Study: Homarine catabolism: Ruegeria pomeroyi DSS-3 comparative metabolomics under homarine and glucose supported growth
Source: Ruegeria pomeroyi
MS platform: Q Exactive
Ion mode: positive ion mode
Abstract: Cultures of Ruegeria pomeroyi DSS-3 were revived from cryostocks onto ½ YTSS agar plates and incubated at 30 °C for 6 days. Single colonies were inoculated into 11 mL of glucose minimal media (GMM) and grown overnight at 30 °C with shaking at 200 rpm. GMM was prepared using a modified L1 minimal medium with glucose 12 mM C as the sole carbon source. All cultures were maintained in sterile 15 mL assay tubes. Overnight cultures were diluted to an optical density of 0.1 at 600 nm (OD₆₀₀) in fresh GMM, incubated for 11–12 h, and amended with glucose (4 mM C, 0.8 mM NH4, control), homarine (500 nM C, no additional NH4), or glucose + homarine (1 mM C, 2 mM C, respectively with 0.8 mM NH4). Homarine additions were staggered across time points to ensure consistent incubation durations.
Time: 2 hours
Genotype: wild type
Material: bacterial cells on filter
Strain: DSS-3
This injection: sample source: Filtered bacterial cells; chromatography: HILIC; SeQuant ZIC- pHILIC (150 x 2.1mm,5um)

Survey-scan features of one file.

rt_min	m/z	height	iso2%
4.34	108.0560	2.1e4	-
4.34	150.1027	2.0e4	-
4.34	154.0443	1.9e4	-
4.34	170.1289	1.9e4	-
4.34	213.0933	1.6e4	-
4.34	155.0815	1.6e4	-
4.34	142.1170	1.5e4	-
4.34	135.0666	1.5e4	-
4.36	295.2100	1.9e4	-
4.38	334.3104	1.8e4	-
4.38	133.0634	1.6e4	-
4.39	218.9365	1.6e4	-
4.41	102.0667	1.6e5	-
4.41	140.0819	1.3e5	-
4.41	117.0662	8.2e4	-
4.41	145.0973	6.8e4	-
4.41	84.0563	6.7e4	-
4.41	87.0923	6.3e4	-
4.41	125.0824	6.0e4	-
4.41	142.0612	2.9e4	-
4.41	129.1024	1.7e4	-
4.47	120.0810	1.7e5	-
4.49	367.3320	1.6e4	-
4.49	364.3423	1.6e4	-
4.52	160.1333	2.8e4	-
4.52	133.0635	2.1e4	-
4.53	107.0859	1.7e4	-
4.55	172.2060	2.7e4	-
4.57	663.4534	1.7e4	-
4.57	82.0487	1.7e4	-
4.57	182.1904	1.7e4	-
4.58	135.0965	3.4e4	-
4.58	424.3632	2.2e4	-
4.58	383.2176	1.7e4	-
4.61	115.0869	1.3e5	-
4.61	377.1455	3.3e4	-
4.61	117.1026	3.1e4	-
4.61	199.1805	2.3e4	-
4.61	164.0669	1.8e4	-
4.61	438.3790	1.7e4	-
